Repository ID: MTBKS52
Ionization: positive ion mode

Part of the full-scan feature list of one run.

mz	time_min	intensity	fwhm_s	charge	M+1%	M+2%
421.331	16.75	1.8e1	3	-	-	-
536.519	16.76	1.1e2	9	-	-	-
540.545	16.76	9.4e1	16	-	-	-
662.660	16.76	9.3e1	3	-	-	-
609.600	16.76	8.8e1	3	-	-	-
672.635	16.76	7.5e1	3	-	-	-
549.518	16.76	6.6e1	7	-	-	-
684.634	16.76	5.8e1	8	-	-	-
519.466	16.76	4.4e1	4	-	-	-
550.539	16.77	1.1e2	9	-	-	-
638.651	16.77	1.0e2	5	-	-	-
430.918	16.77	9.3e1	6	-	-	-
686.660	16.77	7.2e1	6	-	-	-
546.495	16.77	6.8e1	5	-	-	-
629.589	16.77	6.1e1	4	-	-	-
587.524	16.77	5.6e1	3	-	-	-
559.497	16.77	4.8e1	3	-	-	-
734.736	16.77	4.7e1	5	-	-	-
129.989	16.77	3.3e1	13	-	-	-
583.455	16.77	1.7e1	4	-	-	-
621.610	16.78	1.0e2	14	-	-	-
756.712	16.78	2.7e1	3	-	-	-
607.590	16.79	1.0e2	6	-	-	-
579.568	16.79	8.9e1	4	-	-	-
732.733	16.79	3.8e1	4	-	-	-
480.449	16.79	3.8e1	6	-	-	-
766.713	16.79	2.9e1	8	-	-	-
623.621	16.79	8.7e1	7	-	-	-
486.249	16.79	3.8e1	5	-	-	-
129.993	16.79	3.0e1	3	-	-	-
726.685	16.79	3.0e1	4	-	-	-
102.086	16.79	2.3e1	5	-	-	-
111.019	16.79	2.2e1	5	-	-	-
556.452	16.79	1.9e1	4	-	-	-
524.513	16.80	9.0e1	7	-	-	-
508.485	16.80	6.2e1	4	-	-	-
642.594	16.81	7.7e1	8	-	-	-
671.622	16.81	6.5e1	4	-	-	-
721.588	16.81	6.5e1	6	-	-	-
498.498	16.81	5.2e1	6	-	-	-
630.591	16.82	1.1e2	12	-	-	-
644.603	16.82	1.0e2	4	-	-	-
560.515	16.82	7.9e1	20	-	-	-
536.164	16.82	7.5e1	3	-	-	-
653.650	16.82	4.6e1	7	-	-	-
537.177	16.82	4.2e1	5	3	132	-
541.127	16.82	3.9e1	3	-	-	-
500.520	16.82	3.1e1	10	-	-	-
674.648	16.83	9.7e1	5	1	68	-
688.670	16.83	8.6e1	7	-	-	-
507.478	16.83	3.9e1	5	-	-	-
491.411	16.83	2.6e1	11	-	-	-
581.577	16.84	9.3e1	10	-	-	-
692.707	16.84	7.3e1	7	-	-	-
136.028	16.84	3.0e1	7	-	-	-
637.625	16.84	9.4e1	5	-	-	-
666.665	16.84	8.4e1	3	-	-	-
760.733	16.84	3.5e1	3	-	-	-
753.767	16.84	1.4e1	4	-	-	-
554.563	16.85	1.0e2	4	-	-	-
540.552	16.85	8.9e1	6	-	-	-
603.560	16.85	7.8e1	9	-	-	-
659.627	16.85	7.8e1	7	-	-	-
600.540	16.85	7.0e1	5	-	-	-
551.522	16.85	6.4e1	3	-	-	-
508.480	16.85	5.7e1	4	-	-	-
534.504	16.86	7.7e1	9	-	-	-
670.632	16.86	6.7e1	6	-	-	-
586.531	16.86	6.7e1	5	-	-	-
520.493	16.86	5.9e1	5	-	-	-
546.511	16.86	5.4e1	6	-	-	-
518.471	16.86	4.2e1	5	-	-	-
585.511	16.86	4.0e1	5	-	-	-
776.804	16.86	1.8e1	5	-	-	-
633.612	16.87	8.1e1	2	-	-	-
146.984	16.87	4.2e1	19	-	-	-
313.241	16.87	2.2e1	9	-	-	-
631.591	16.88	7.5e1	7	-	-	-
717.680	16.88	5.8e1	4	-	-	-
186.154	16.88	2.7e1	8	-	-	-
652.663	16.89	9.9e1	7	-	-	-
581.566	16.89	9.2e1	7	-	-	-
702.681	16.89	8.8e1	4	-	-	-
510.502	16.89	8.1e1	9	-	-	-
539.542	16.89	6.6e1	5	-	-	-
621.600	16.90	1.0e2	7	-	-	-
579.569	16.90	8.8e1	4	-	-	-
684.634	16.90	6.1e1	8	-	-	-
496.489	16.90	5.5e1	9	-	-	-
558.490	16.90	4.7e1	4	-	-	-
103.961	16.90	2.2e1	4	-	-	-
659.608	16.90	1.0e2	7	-	-	-
635.614	16.90	9.8e1	10	-	-	-
158.969	16.90	9.3e1	12	-	-	-
567.561	16.90	8.7e1	7	-	-	-
732.717	16.90	5.0e1	4	-	-	-
741.691	16.90	3.0e1	3	-	-	-
102.091	16.90	2.0e1	5	-	-	-
660.641	16.91	1.1e2	10	-	-	-
641.563	16.91	5.2e1	5	-	-	-
738.721	16.91	3.0e1	4	-	-	-
602.565	16.92	1.1e2	6	-	-	-
574.525	16.92	8.6e1	4	-	-	-
671.619	16.92	7.5e1	6	-	-	-
704.706	16.92	7.4e1	7	-	-	-
546.505	16.92	7.3e1	6	-	-	-
642.607	16.92	7.1e1	3	-	-	-
689.652	16.92	6.4e1	6	-	-	-
484.251	16.92	1.8e1	6	-	-	-
633.599	16.93	9.9e1	4	-	-	-
430.922	16.93	9.6e1	5	-	-	-
588.543	16.93	8.9e1	14	-	-	-
700.661	16.93	7.4e1	10	-	-	-
362.934	16.93	6.4e1	6	-	-	-
587.529	16.93	5.7e1	5	-	-	-
716.706	16.93	5.5e1	6	-	-	-
731.688	16.93	3.2e1	5	-	-	-
624.644	16.94	1.1e2	5	-	-	-
658.633	16.94	1.1e2	8	-	-	-
595.594	16.94	9.9e1	6	-	-	-
674.651	16.94	8.9e1	3	-	-	-
666.667	16.94	8.0e1	8	-	-	-
551.539	16.95	6.6e1	7	-	-	-
560.504	16.95	6.6e1	7	-	-	-
573.500	16.95	5.2e1	6	-	-	-
129.991	16.95	3.9e1	6	-	-	-
103.957	16.95	2.0e1	3	-	-	-
601.537	16.95	6.2e1	9	-	-	-
523.498	16.95	5.0e1	8	-	-	-
583.468	16.96	2.4e1	6	-	-	-
561.506	16.97	5.0e1	6	-	-	-
339.513	16.98	7.6e1	3	-	-	-
639.537	16.98	3.5e1	4	-	-	-
212.205	16.99	6.2e1	3	-	-	-
284.189	17.00	8.6e1	4	-	-	-
240.240	17.00	8.0e1	3	-	-	-
376.317	17.00	7.3e1	4	-	-	-
175.153	17.00	4.9e1	3	-	-	-
374.309	17.01	8.7e1	5	-	-	-
541.515	17.01	2.8e1	4	-	-	-
229.204	17.01	6.6e1	4	-	-	-
906.814	17.03	2.4e1	4	-	-	-
522.508	17.04	8.4e1	5	-	-	-
657.592	17.04	7.1e1	5	-	-	-
691.678	17.04	5.3e1	2	-	-	-
663.650	17.05	8.1e1	3	-	-	-
265.970	17.05	7.8e1	6	-	-	-
685.641	17.05	4.9e1	4	-	-	-
478.436	17.05	2.4e1	5	-	-	-
647.628	17.06	1.1e2	4	-	-	-
657.605	17.06	8.9e1	11	-	-	-
520.494	17.06	6.7e1	4	-	-	-
573.520	17.06	6.0e1	4	-	-	-
393.297	17.06	5.8e1	4	-	-	-
543.445	17.06	3.2e1	4	-	-	-
603.549	17.06	1.1e2	4	-	-	-
577.546	17.06	9.7e1	5	-	-	-
560.515	17.06	9.6e1	11	-	-	-
534.498	17.06	8.4e1	7	-	-	-
600.546	17.06	7.6e1	7	-	-	-
539.519	17.06	6.5e1	4	-	-	-
498.492	17.06	6.4e1	8	-	-	-
535.485	17.06	5.4e1	4	-	-	-
507.475	17.06	3.7e1	5	-	-	-
637.630	17.07	1.1e2	5	-	-	-
690.694	17.07	1.0e2	5	-	-	-
393.310	17.07	5.6e1	12	-	-	-
326.890	17.07	2.1e1	8	-	-	-
686.657	17.08	9.7e1	7	-	-	-
496.486	17.08	7.1e1	3	-	-	-
566.884	17.08	6.6e1	4	-	-	-
523.500	17.08	6.0e1	6	-	-	-
537.909	17.08	2.9e1	9	-	-	-
702.682	17.09	9.1e1	3	-	-	-
716.698	17.09	8.5e1	5	-	-	-
537.511	17.09	6.7e1	3	-	-	-
443.339	17.09	6.6e1	6	-	-	-
747.753	17.09	3.8e1	7	-	-	-
505.429	17.09	3.6e1	5	-	-	-
713.659	17.10	4.6e1	5	-	-	-
784.735	17.10	2.6e1	3	-	-	-
651.648	17.11	1.1e2	7	-	-	-
508.488	17.11	7.5e1	9	-	-	-
265.965	17.12	1.1e2	7	-	-	-
509.491	17.12	4.8e1	3	-	-	-
129.989	17.12	4.2e1	12	-	-	-
147.935	17.12	3.2e1	10	-	-	-
549.508	17.12	9.0e1	6	-	-	-
572.516	17.12	6.9e1	7	-	-	-
504.464	17.12	4.4e1	4	-	-	-
750.756	17.12	3.6e1	6	-	-	-
551.532	17.13	8.8e1	4	-	-	-
705.655	17.13	6.1e1	7	-	-	-
699.662	17.13	5.9e1	4	-	-	-
469.927	17.13	5.3e1	4	-	-	-
482.469	17.13	4.8e1	5	-	-	-
520.493	17.14	8.4e1	6	-	-	-
747.526	17.14	8.4e1	5	-	-	-
570.589	17.14	7.5e1	4	-	-	-
683.630	17.14	7.3e1	6	-	-	-
719.676	17.14	7.2e1	9	-	-	-
326.877	17.14	2.4e1	4	-	-	-
522.506	17.15	1.1e2	8	-	-	-
575.520	17.15	9.4e1	6	-	-	-
714.690	17.15	6.9e1	6	-	-	-
777.531	17.15	6.4e1	2	1	66	-
752.531	17.15	5.6e1	6	-	-	-
544.485	17.15	5.0e1	10	-	-	-
558.486	17.15	4.8e1	5	-	-	-
838.847	17.15	4.6e1	6	-	-	-
614.560	17.16	1.1e2	4	-	-	-
617.566	17.16	1.0e2	6	-	-	-
601.546	17.17	7.9e1	12	-	-	-
511.490	17.17	5.0e1	5	-	-	-
752.503	17.17	3.8e1	6	-	-	-
645.609	17.17	1.1e2	13	-	-	-
525.508	17.17	5.6e1	6	-	-	-
639.534	17.17	5.6e1	8	-	-	-
406.336	17.17	5.5e1	7	-	-	-
722.723	17.18	6.4e1	3	-	-	-
544.491	17.18	5.4e1	4	-	-	-
530.471	17.18	3.9e1	5	-	-	-
510.498	17.19	9.0e1	8	-	-	-
673.637	17.19	8.8e1	6	-	-	-
566.894	17.19	8.2e1	6	-	-	-
687.666	17.19	8.1e1	6	-	-	-
570.461	17.19	3.7e1	3	-	-	-
605.898	17.19	3.2e1	5	-	-	-
685.190	17.19	2.7e1	4	-	-	-
659.624	17.20	1.0e2	4	-	-	-
684.642	17.20	9.7e1	7	-	-	-
597.610	17.20	9.6e1	6	-	-	-
643.584	17.20	9.1e1	4	-	-	-
569.574	17.20	8.0e1	3	-	-	-
694.728	17.20	6.6e1	4	-	-	-
466.428	17.20	3.9e1	4	-	-	-
490.439	17.20	3.9e1	10	-	-	-
170.105	17.20	2.0e1	4	-	-	-
567.567	17.21	1.1e2	8	-	-	-
565.545	17.21	1.1e2	12	-	-	-
612.578	17.21	9.6e1	4	-	-	-
537.516	17.21	8.5e1	5	-	-	-
587.529	17.21	7.4e1	11	-	-	-
752.686	17.21	3.0e1	4	-	-	-
680.686	17.22	1.0e2	3	-	-	-
611.629	17.22	9.0e1	10	-	-	-
494.466	17.22	6.5e1	3	-	-	-
760.797	17.22	3.6e1	6	-	-	-
651.637	17.23	1.0e2	6	-	-	-
698.650	17.23	8.6e1	6	-	-	-
583.588	17.23	8.5e1	10	-	-	-
732.722	17.23	7.5e1	4	-	-	-
441.311	17.23	5.1e1	5	-	-	-
528.546	17.23	5.1e1	6	-	-	-
750.771	17.23	4.3e1	5	-	-	-
754.719	17.23	3.3e1	5	-	-	-
615.556	17.23	9.1e1	9	-	-	-
575.534	17.23	8.2e1	7	-	-	-
725.647	17.23	4.8e1	4	-	-	-
766.741	17.23	4.2e1	3	-	-	-
535.496	17.24	7.6e1	8	-	-	-
770.840	17.24	7.3e1	8	-	-	-
577.549	17.25	1.1e2	15	-	-	-
675.655	17.25	1.1e2	7	-	-	-
734.763	17.25	9.5e1	4	-	-	-
584.568	17.25	8.8e1	7	-	-	-
634.878	17.25	8.0e1	6	-	-	-
701.670	17.25	7.2e1	7	-	-	-
744.732	17.25	5.6e1	4	-	-	-
906.826	17.25	4.1e1	5	-	-	-
512.519	17.26	7.6e1	7	-	-	-
469.919	17.26	5.5e1	8	-	-	-
149.930	17.26	2.6e1	5	-	-	-
763.760	17.26	2.5e1	5	-	-	-
522.506	17.27	1.1e2	3	-	-	-
589.535	17.27	1.0e2	11	-	-	-
673.637	17.27	9.1e1	4	-	-	-
670.624	17.27	9.1e1	10	-	-	-
699.645	17.27	6.2e1	4	-	-	-
500.520	17.27	4.2e1	5	-	-	-
645.612	17.28	1.1e2	4	-	-	-
702.689	17.28	9.9e1	7	-	-	-
665.669	17.28	9.3e1	4	-	-	-
443.340	17.28	9.2e1	6	-	-	-
671.620	17.28	8.5e1	12	-	-	-
487.360	17.28	8.4e1	6	-	-	-
597.602	17.28	8.4e1	4	-	-	-
708.704	17.28	7.8e1	4	-	-	-
520.483	17.28	7.8e1	6	-	-	-
355.279	17.28	4.9e1	10	-	-	-
756.713	17.28	4.7e1	4	-	-	-
470.471	17.28	3.8e1	10	-	-	-
765.741	17.28	2.1e1	5	-	-	-
787.704	17.28	2.0e1	5	-	-	-
534.503	17.28	1.1e2	14	-	-	-
399.323	17.28	9.6e1	7	-	-	-
663.448	17.28	7.3e1	5	-	-	-
504.438	17.28	3.0e1	5	-	-	-
659.616	17.29	1.0e2	5	-	-	-
657.615	17.29	8.4e1	4	-	-	-
572.513	17.29	7.4e1	5	-	-	-
697.630	17.29	5.9e1	6	-	-	-
730.718	17.30	7.2e1	5	-	-	-
509.469	17.30	4.6e1	5	-	-	-
514.542	17.30	3.4e1	4	-	-	-
565.541	17.31	1.0e2	4	-	-	-
700.662	17.31	9.6e1	7	-	-	-
696.658	17.31	8.0e1	4	-	-	-
541.539	17.31	5.6e1	4	-	-	-
733.709	17.31	5.0e1	5	-	-	-
399.314	17.32	8.1e1	4	-	-	-
716.674	17.32	8.0e1	5	-	-	-
523.497	17.32	7.2e1	5	-	-	-
559.492	17.32	6.6e1	5	-	-	-
573.500	17.32	6.4e1	4	-	-	-
750.732	17.32	4.1e1	4	-	-	-
147.932	17.32	2.4e1	5	-	-	-
529.542	17.32	2.4e1	6	-	-	-
586.527	17.33	7.6e1	5	-	-	-
702.874	17.33	7.4e1	12	-	-	-
699.636	17.33	7.0e1	3	-	-	-
800.808	17.33	2.5e1	5	-	-	-
456.453	17.33	2.0e1	5	-	-	-
510.501	17.34	9.3e1	3	-	-	-
734.762	17.34	6.4e1	3	-	-	-
685.644	17.34	5.8e1	5	-	-	-
146.989	17.34	4.6e1	7	-	-	-
115.089	17.34	9.9e1	22	-	-	-
522.499	17.34	8.9e1	7	-	-	-
643.587	17.34	8.8e1	4	-	-	-
567.555	17.35	1.1e2	6	-	-	-
687.640	17.35	8.3e1	7	-	-	-
498.501	17.35	7.0e1	5	-	-	-
478.442	17.35	3.3e1	3	-	-	-
938.752	17.35	2.6e1	5	-	-	-
136.022	17.35	1.9e1	4	-	-	-
685.453	17.36	1.0e2	4	-	-	-
520.491	17.36	8.8e1	7	-	-	-
641.566	17.36	6.2e1	6	-	-	-
542.549	17.36	5.9e1	4	-	-	-
744.732	17.36	5.1e1	5	-	-	-
484.490	17.36	4.6e1	5	-	-	-
518.455	17.36	4.5e1	3	-	-	-
710.665	17.37	6.2e1	5	-	-	-
469.929	17.37	6.1e1	9	-	-	-
533.472	17.37	5.6e1	9	-	-	-
545.486	17.37	5.0e1	5	-	-	-
566.895	17.38	8.7e1	5	-	-	-
734.773	17.38	8.2e1	3	-	-	-
698.670	17.38	7.4e1	6	-	-	-
494.471	17.38	6.4e1	17	-	-	-
501.367	17.38	2.0e1	5	-	-	-
688.655	17.39	1.1e2	5	-	-	-
656.601	17.39	1.0e2	4	-	-	-
642.586	17.39	9.3e1	4	-	-	-
838.843	17.39	6.3e1	17	-	-	-
149.934	17.39	2.3e1	6	-	-	-
686.661	17.39	9.9e1	8	-	-	-
643.594	17.39	9.2e1	13	-	-	-
561.510	17.39	8.6e1	5	-	-	-
546.487	17.39	8.2e1	6	-	-	-
583.572	17.39	8.0e1	4	-	-	-
708.727	17.39	7.9e1	5	-	-	-
774.755	17.39	3.7e1	6	-	-	-
102.093	17.39	2.1e1	4	-	-	-
534.504	17.40	1.1e2	16	-	-	-
718.717	17.40	9.7e1	7	-	-	-
714.689	17.40	8.0e1	3	-	-	-
521.490	17.40	5.7e1	4	-	-	-
491.441	17.40	3.3e1	4	-	-	-
476.417	17.40	2.8e1	4	-	-	-
499.527	17.40	2.3e1	4	-	-	-
600.549	17.41	1.1e2	9	-	-	-
601.541	17.41	7.9e1	4	-	-	-
518.477	17.41	6.0e1	8	-	-	-
715.677	17.41	5.7e1	5	-	-	-
581.581	17.43	1.1e2	4	-	-	-
617.572	17.43	1.1e2	7	-	-	-
671.626	17.43	8.3e1	5	-	-	-
506.466	17.43	7.4e1	8	-	-	-
669.621	17.43	6.9e1	8	-	-	-
498.505	17.43	6.6e1	4	-	-	-
492.452	17.43	5.4e1	6	-	-	-
599.503	17.43	5.4e1	5	-	-	-
557.491	17.43	4.6e1	5	-	-	-
401.941	17.43	4.1e1	7	-	-	-
742.494	17.43	4.0e1	3	-	-	-
472.460	17.43	1.7e1	4	-	-	-
115.085	17.44	9.7e1	4	-	-	-
736.717	17.44	6.8e1	4	-	-	-
877.842	17.44	3.4e1	6	-	-	-
663.651	17.45	1.0e2	6	-	-	-
560.517	17.45	1.0e2	16	-	-	-
577.539	17.45	1.0e2	5	-	-	-
539.535	17.45	9.5e1	7	-	-	-
507.451	17.45	5.3e1	4	-	-	-
480.447	17.45	5.2e1	7	-	-	-
527.523	17.45	4.3e1	5	-	-	-
749.760	17.45	3.1e1	4	-	-	-
1110.801	17.45	2.7e1	6	-	-	-
